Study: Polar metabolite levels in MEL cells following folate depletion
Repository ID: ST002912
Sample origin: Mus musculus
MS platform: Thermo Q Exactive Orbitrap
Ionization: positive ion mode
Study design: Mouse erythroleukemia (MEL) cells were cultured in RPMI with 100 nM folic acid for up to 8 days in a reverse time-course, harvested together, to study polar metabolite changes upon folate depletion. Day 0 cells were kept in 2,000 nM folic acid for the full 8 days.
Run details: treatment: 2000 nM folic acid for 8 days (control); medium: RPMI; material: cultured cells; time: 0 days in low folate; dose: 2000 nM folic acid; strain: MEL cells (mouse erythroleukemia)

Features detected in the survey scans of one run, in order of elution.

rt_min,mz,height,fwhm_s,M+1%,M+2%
10.56,231.026,1.5e5,14,-,-
10.56,289.162,1.2e5,12,-,-
10.56,262.151,8.7e4,13,-,-
10.56,236.998,8.2e4,16,-,-
10.56,148.080,8.0e4,21,-,-
10.56,730.237,7.7e4,16,-,-
10.56,156.987,7.5e4,16,-,-
10.56,275.171,6.4e4,14,-,-
10.59,190.107,3.6e5,202,-,-
10.59,232.140,3.6e5,14,-,-
10.59,205.082,3.1e5,30,-,-
10.59,137.046,2.4e5,16,-,-
10.59,245.038,1.8e5,14,-,-
10.59,139.050,1.4e5,242,-,-
10.59,261.155,1.4e5,9,-,-
10.59,271.027,1.1e5,10,-,-
10.59,253.008,9.8e4,16,-,-
10.59,259.164,9.6e4,7,-,-
10.59,263.013,9.3e4,9,-,-
10.59,234.145,8.8e4,9,-,-
10.59,142.026,8.2e4,16,-,-
10.59,129.139,8.1e4,14,-,-
10.59,251.034,8.1e4,20,-,-
10.59,233.027,7.4e4,14,-,-
10.59,145.986,6.0e4,35,-,-
10.59,248.042,5.9e4,9,-,-
10.61,409.112,3.4e5,17,16,-
10.61,255.008,1.6e5,16,-,-
10.61,332.076,9.6e4,25,13,-
10.61,288.119,5.9e4,23,-,-
10.63,262.103,5.2e5,26,-,-
10.63,187.071,2.9e5,14,-,-
10.63,186.062,2.6e5,18,-,-
10.63,235.092,2.1e5,32,-,-
10.63,208.044,2.0e5,14,-,-
10.63,210.061,2.0e5,44,-,-
10.63,461.199,1.2e5,9,24,-
10.63,618.073,1.1e5,9,-,-
10.63,324.216,1.1e5,41,-,-
10.63,141.041,1.0e5,18,-,-
10.63,428.275,1.0e5,156,-,-
10.63,232.043,9.6e4,16,-,-
10.63,288.071,8.9e4,13,-,-
10.63,224.018,8.8e4,9,-,-
10.63,447.208,8.6e4,9,-,-
10.63,251.041,8.6e4,12,-,-
10.63,174.998,7.6e4,14,-,-
10.63,246.133,7.5e4,35,-,-
10.63,248.053,7.2e4,16,-,-
10.63,293.084,7.0e4,8,-,-
10.63,149.013,6.4e4,25,-,-
10.63,358.980,6.0e4,32,-,-
10.63,214.032,6.0e4,18,-,-
10.63,228.123,5.8e4,25,-,-
10.67,338.076,5.5e5,12,7,-
10.67,705.939,1.1e5,16,-,-
10.67,233.915,9.4e4,32,-,-
10.67,97.028,7.0e4,18,-,-
10.67,213.016,6.7e4,9,-,-
10.67,235.913,6.4e4,32,-,-
10.69,314.074,1.9e5,13,-,-
10.69,276.155,6.9e4,9,-,-
10.71,706.225,1.3e5,14,-,-
10.71,504.965,1.2e5,12,30,26
10.71,618.324,7.6e4,14,-,-
10.71,319.161,7.4e4,12,-,-
10.75,221.077,5.0e5,16,-,-
10.75,500.023,3.4e5,14,10,-
10.75,386.096,2.9e5,13,-,-
10.75,617.947,2.0e5,32,-,-
10.75,482.996,1.8e5,14,8,-
10.75,618.199,1.5e5,18,-,-
10.75,233.161,5.8e4,14,-,-
10.77,305.001,7.7e4,14,-,-
10.77,298.992,6.4e4,14,-,-
10.79,283.019,7.5e5,12,7,-
10.79,145.050,4.0e5,12,-,-
10.79,278.063,3.6e5,16,-,-
10.79,248.087,2.3e5,14,-,-
10.79,142.948,2.0e5,12,-,-
10.79,618.072,1.6e5,12,-,-
10.79,617.822,1.4e5,18,-,-
10.79,270.064,1.4e5,20,-,-
10.79,268.103,1.0e5,20,-,-
10.79,186.196,8.4e4,37,-,-
10.79,595.203,8.2e4,21,-,-
10.79,155.107,8.1e4,229,-,-
10.79,225.071,7.0e4,32,-,-
10.79,402.977,6.7e4,10,-,-
10.79,127.039,6.7e4,18,-,-
10.79,99.044,6.2e4,12,-,-
10.79,263.053,6.1e4,12,-,-
10.79,262.907,5.8e4,9,-,-
10.81,357.055,2.5e5,12,12,-
10.81,306.094,1.6e5,16,-,-
10.83,109.028,2.0e5,14,-,-
10.83,223.075,2.0e5,12,-,-
10.83,207.005,1.5e5,14,-,-
10.83,253.103,1.4e5,14,-,-
10.83,176.961,1.1e5,16,-,-
10.84,388.030,9.8e4,13,-,-
10.84,380.131,6.6e4,12,-,-
10.86,318.129,2.4e5,15,13,-
10.86,171.005,1.8e5,16,-,-
10.86,854.120,1.3e5,14,-,-
10.90,243.134,1.3e5,9,-,-
10.92,313.029,3.2e5,17,12,-
10.94,260.196,4.3e5,16,16,-
10.94,529.987,3.9e5,7,-,-
10.94,290.063,2.9e5,11,-,-
10.94,214.002,2.6e5,11,-,-
10.94,210.076,2.3e5,14,-,-
10.94,336.105,1.8e5,17,-,-
10.94,255.027,1.7e5,17,-,-
10.94,257.153,1.5e5,9,-,-
10.94,308.074,1.5e5,13,-,-
10.94,225.016,1.5e5,18,-,-
10.94,444.101,1.4e5,18,-,-
10.94,432.129,1.4e5,10,-,-
10.94,152.071,1.2e5,16,-,-
10.94,336.140,1.2e5,14,-,-
10.94,389.129,1.1e5,8,-,-
10.94,786.599,9.5e4,28,-,-
10.94,198.076,8.5e4,11,-,-
10.94,447.066,8.4e4,11,-,-
10.94,262.139,7.9e4,15,-,-
10.94,230.139,7.8e4,188,-,-
10.94,116.053,7.8e4,25,-,-
10.94,342.103,7.0e4,15,-,-
10.94,442.085,6.5e4,9,-,-
10.94,247.166,6.4e4,39,-,-
10.94,83.060,6.1e4,165,-,-
10.94,184.133,6.0e4,30,-,-
10.94,254.175,5.8e4,159,-,-
10.94,238.180,5.8e4,210,-,-
10.94,175.060,5.7e4,16,-,-
10.98,627.948,5.7e5,16,23,15
10.98,260.044,2.9e5,9,-,-
10.98,663.994,2.4e5,9,-,-
10.98,768.031,1.7e5,11,-,-
10.98,679.969,1.4e5,9,-,-
10.98,140.997,1.2e5,9,-,-
10.98,136.931,1.1e5,18,-,-
10.98,761.586,8.2e4,32,-,-
10.98,746.604,7.6e4,30,-,-
10.98,350.072,6.6e4,33,-,-
11.00,507.688,7.3e4,10,-,-
11.02,560.924,8.6e5,16,-,-
11.02,139.018,6.2e5,21,-,-
11.02,601.952,5.0e5,16,17,-
11.02,525.029,4.2e5,14,14,-
11.02,643.926,4.2e5,14,18,-
11.02,551.952,4.2e5,16,20,-
11.02,567.969,3.0e5,18,-,-
11.02,553.060,2.9e5,18,-,-
11.02,123.040,2.7e5,16,-,-
11.02,218.984,2.6e5,27,-,-
11.02,710.035,2.4e5,11,-,-
11.02,177.958,2.3e5,21,-,-
11.02,563.960,2.1e5,11,-,-
11.02,798.043,1.9e5,14,-,-
11.02,219.005,1.7e5,18,-,-
11.02,726.012,1.4e5,11,-,-
11.02,533.999,1.4e5,16,-,-
11.02,126.999,1.2e5,16,-,-
11.02,508.308,1.1e5,10,-,-
11.02,198.097,9.9e4,16,-,-
11.02,549.942,8.7e4,11,-,-
11.02,370.020,8.0e4,15,-,-
11.02,649.972,7.7e4,11,-,-
11.02,156.150,7.5e4,23,-,-
11.02,301.070,7.0e4,9,-,-
11.02,286.002,6.3e4,5,-,-
11.02,820.015,6.3e4,9,-,-
11.02,526.977,6.1e4,7,-,-
11.02,318.081,5.8e4,11,-,-
11.02,545.138,5.7e4,5,-,-
11.04,420.332,1.2e5,107,-,-
11.04,293.991,9.3e4,15,-,-
11.04,410.025,6.9e4,16,-,-
11.05,507.963,5.0e5,17,-,-
11.05,567.931,2.8e5,16,-,-
11.05,935.032,2.1e5,14,-,-
11.05,184.082,1.5e5,16,-,-
11.05,304.161,1.5e5,14,-,-
11.05,611.977,1.3e5,14,-,-
11.05,463.097,1.1e5,10,-,-
11.05,112.967,9.7e4,21,-,-
11.05,130.933,8.9e4,14,-,-
11.05,507.695,8.8e4,7,-,-
11.05,184.080,8.7e4,9,-,-
11.05,97.027,8.4e4,23,-,-
11.05,349.197,8.4e4,11,-,-
11.05,301.168,8.0e4,21,-,-
11.05,203.006,7.3e4,16,-,-
11.05,213.094,6.9e4,21,-,-
11.05,537.165,6.0e4,25,-,-
11.05,618.448,5.9e4,9,-,-
11.07,291.047,4.5e5,17,-,-
11.07,347.127,6.3e4,17,-,-
11.09,237.015,2.8e5,16,-,-
11.09,276.155,1.6e5,13,-,-
11.09,430.040,1.5e5,16,-,-
11.09,794.058,1.1e5,11,-,-
11.09,508.301,6.5e4,7,-,-
11.09,182.024,6.4e4,21,-,-
11.09,228.123,6.1e4,140,-,-
11.09,308.075,5.8e4,7,-,-
11.09,566.997,5.8e4,14,-,-
11.13,228.195,7.9e5,302,-,-
11.13,205.082,6.1e5,14,-,-
11.13,529.987,6.0e5,12,-,-
11.13,239.139,5.3e5,214,-,-
11.13,346.124,4.6e5,15,-,-
11.13,194.084,3.9e5,51,-,-
11.13,200.164,1.9e5,257,-,-
11.13,431.384,1.3e5,208,-,-
11.13,210.061,7.8e4,16,-,-
11.13,279.093,6.6e4,18,-,-
11.13,116.053,6.1e4,144,-,-
11.13,311.185,6.1e4,24,-,-
11.13,225.071,5.8e4,9,-,-
11.15,423.117,1.9e5,11,9,-
11.17,128.107,4.0e5,522,-,-
11.17,441.110,3.3e5,10,15,6
11.17,176.037,3.2e5,12,-,-
11.17,194.117,2.9e5,527,-,-
11.17,273.253,2.5e5,355,-,-
11.17,247.093,2.4e5,37,-,-
11.17,158.154,2.1e5,532,-,-
11.17,319.113,2.0e5,15,-,-
11.17,450.019,1.6e5,29,-,-
11.17,170.096,1.6e5,533,-,-
11.17,912.002,1.4e5,12,-,-
11.17,347.167,1.1e5,11,-,-
11.17,605.008,9.2e4,12,-,-
11.17,178.950,8.7e4,12,-,-
11.17,426.047,8.5e4,17,-,-
11.17,309.045,8.5e4,16,-,-
11.17,426.091,8.0e4,16,-,-
11.17,172.097,7.5e4,42,-,-
11.17,263.054,6.4e4,7,-,-
11.19,288.253,5.7e4,157,-,-
11.21,274.014,2.6e5,15,-,-
11.21,195.977,2.5e5,14,-,-
11.21,567.061,1.9e5,14,-,-
11.21,364.171,1.5e5,12,24,-
11.21,97.029,1.1e5,21,-,-
11.21,237.196,7.6e4,187,-,-
11.21,167.081,7.2e4,42,-,-
11.21,340.027,6.7e4,21,-,-
11.21,328.019,6.0e4,12,-,-
11.21,185.092,5.9e4,182,-,-
11.25,589.044,4.4e5,16,19,-
11.25,426.991,1.3e5,15,-,-
11.26,383.399,7.2e5,157,25,-
11.28,313.111,9.5e4,10,-,-
11.28,226.055,8.7e4,16,-,-
11.28,611.025,7.0e4,9,-,-
11.32,372.544,4.0e5,14,-,-
11.32,168.138,1.4e5,497,-,-
11.32,373.048,8.1e4,23,-,-
11.32,173.056,7.5e4,16,-,-
11.32,134.045,6.1e4,16,-,-
11.36,303.047,6.9e5,18,9,-
11.36,350.155,3.9e5,10,13,-
11.36,339.264,3.1e5,509,20,-
11.36,305.097,2.8e5,10,-,-
11.36,226.180,2.1e5,264,-,-
11.36,321.057,1.8e5,12,-,-
11.36,289.114,1.8e5,14,-,-
11.36,364.065,1.6e5,13,-,-
11.36,175.144,1.5e5,19,-,-
11.36,372.238,1.3e5,150,-,-
11.36,229.199,1.2e5,210,-,-
11.36,343.040,1.0e5,12,-,-
11.36,252.993,7.9e4,31,-,-
11.36,213.048,7.8e4,9,-,-
11.36,158.117,7.5e4,217,-,-
11.36,437.133,7.5e4,8,-,-
11.36,172.060,6.7e4,9,-,-
11.36,327.079,6.6e4,9,-,-
11.36,308.064,6.5e4,10,-,-
11.36,152.057,6.1e4,21,-,-
11.36,356.243,5.9e4,152,-,-
11.36,87.092,5.7e4,33,-,-
11.38,333.058,3.3e5,19,13,-
11.40,306.094,1.4e5,13,-,-
11.40,559.199,1.2e5,14,-,-
11.40,164.128,1.1e5,56,-,-
11.40,340.010,6.1e4,13,-,-
11.40,304.025,5.8e4,12,-,-
11.42,298.992,8.4e4,12,-,-
11.44,283.019,8.5e5,13,6,-
11.44,127.039,7.7e5,14,6,-
11.44,207.005,4.7e5,14,-,-
11.44,430.098,1.6e5,12,-,-
11.44,98.984,1.5e5,16,-,-
11.44,521.066,9.2e4,8,-,-
11.44,305.001,9.1e4,13,-,-
11.44,177.051,7.7e4,12,-,-
11.46,449.077,2.1e5,13,13,-
11.48,140.995,2.1e5,14,-,-
11.48,453.084,7.6e4,13,-,-
11.48,156.990,6.5e4,9,-,-
11.52,470.080,8.5e5,14,18,5
11.52,404.025,6.0e5,14,9,-
11.52,351.068,2.1e5,20,12,-
11.52,277.103,1.8e5,10,14,-
11.52,204.027,1.4e5,14,-,-
11.52,208.982,1.4e5,16,-,-
11.52,227.175,7.5e4,187,-,-
11.52,426.007,6.2e4,13,-,-
11.52,230.964,5.7e4,14,-,-
11.54,484.276,3.7e5,16,25,3
11.56,235.913,7.2e4,115,-,-
11.56,262.139,6.8e4,9,-,-
11.56,492.062,5.9e4,14,-,-
11.59,290.145,4.3e5,14,8,-
11.59,263.087,2.3e5,10,11,-
11.59,336.140,1.2e5,11,17,-
11.61,291.082,1.2e5,13,-,-
11.63,329.145,7.7e4,22,-,-
11.67,433.113,2.4e5,12,17,-
11.67,142.948,9.2e4,40,-,-
11.71,257.233,9.4e4,40,-,-
11.71,112.050,8.7e4,14,-,-
11.71,89.107,7.8e4,44,-,-
11.71,286.103,7.8e4,26,-,-
11.71,489.979,7.1e4,14,-,-
11.71,360.140,5.7e4,13,-,-
11.75,489.965,2.6e5,16,29,-
11.75,128.953,8.1e4,28,-,-
11.75,340.080,6.4e4,23,-,-
11.77,505.943,9.8e4,13,-,-
11.77,290.098,9.2e4,18,-,-
11.83,180.087,2.2e5,89,-,-
11.83,388.030,1.4e5,20,-,-
11.87,234.077,1.6e5,16,-,-
11.87,371.265,1.3e5,20,-,-
11.87,657.123,1.2e5,12,-,-
11.87,245.233,1.1e5,28,-,-
11.87,326.056,7.0e4,8,-,-
11.87,641.148,6.2e4,9,-,-
11.89,407.086,3.8e5,12,15,6
11.89,399.144,1.5e5,41,20,-
11.89,330.073,1.3e5,32,-,-
11.91,635.140,8.3e5,14,21,9
11.91,619.166,6.9e5,14,19,9
11.91,454.097,6.4e5,10,15,2
11.91,238.038,2.5e5,14,-,-
11.91,310.086,2.3e5,27,-,-
11.91,168.990,1.9e5,14,-,-
11.91,651.108,1.3e5,14,-,-
11.91,638.144,1.2e5,12,-,-
11.91,157.170,1.1e5,93,-,-
11.91,150.979,6.4e4,12,-,-
11.91,484.116,6.1e4,13,-,-
11.91,669.078,5.8e4,9,-,-
11.93,308.584,2.5e5,10,-,-
11.95,250.051,6.7e4,11,-,-
11.96,259.092,1.2e5,10,-,-
11.98,590.089,4.9e5,14,18,-
12.06,499.002,4.0e5,15,10,-
12.06,277.031,1.3e5,13,-,-
12.06,253.102,9.9e4,15,-,-
12.08,506.958,5.2e5,15,-,-
12.08,259.021,2.1e5,17,11,-
12.08,528.940,1.1e5,14,-,-
12.08,530.034,5.7e4,14,-,-
12.10,563.949,6.1e5,14,15,-
12.10,547.972,5.3e5,15,25,16
12.10,245.076,2.1e5,16,-,-
12.10,97.029,1.3e5,16,-,-
12.10,97.027,1.2e5,16,-,-
12.10,325.043,1.2e5,13,-,-
12.10,544.903,8.4e4,14,-,-
12.10,578.924,8.3e4,14,-,-
12.12,522.921,2.2e5,13,-,-
12.12,540.933,1.1e5,13,9,-
12.14,284.196,6.1e5,105,-,-
12.14,276.195,6.1e5,342,-,-
12.14,422.036,5.9e5,13,12,-
12.14,523.971,3.8e5,14,18,6
12.14,172.133,3.6e5,522,-,-
12.14,416.985,3.1e5,19,-,-
12.14,405.009,3.0e5,14,10,-
12.14,243.026,2.7e5,19,-,-
12.14,524.955,1.7e5,13,24,15
12.14,537.898,9.7e4,12,-,-
12.14,289.248,9.6e4,193,-,-
12.14,434.996,9.1e4,12,-,-
12.14,330.263,7.3e4,118,-,-
12.14,271.053,6.0e4,14,-,-
12.16,417.970,4.1e5,13,8,-
12.16,358.233,6.1e4,48,-,-
12.18,824.970,2.5e5,12,-,-
12.18,244.190,1.9e5,261,-,-
12.18,340.019,1.5e5,16,19,-
12.18,419.976,1.5e5,14,-,-
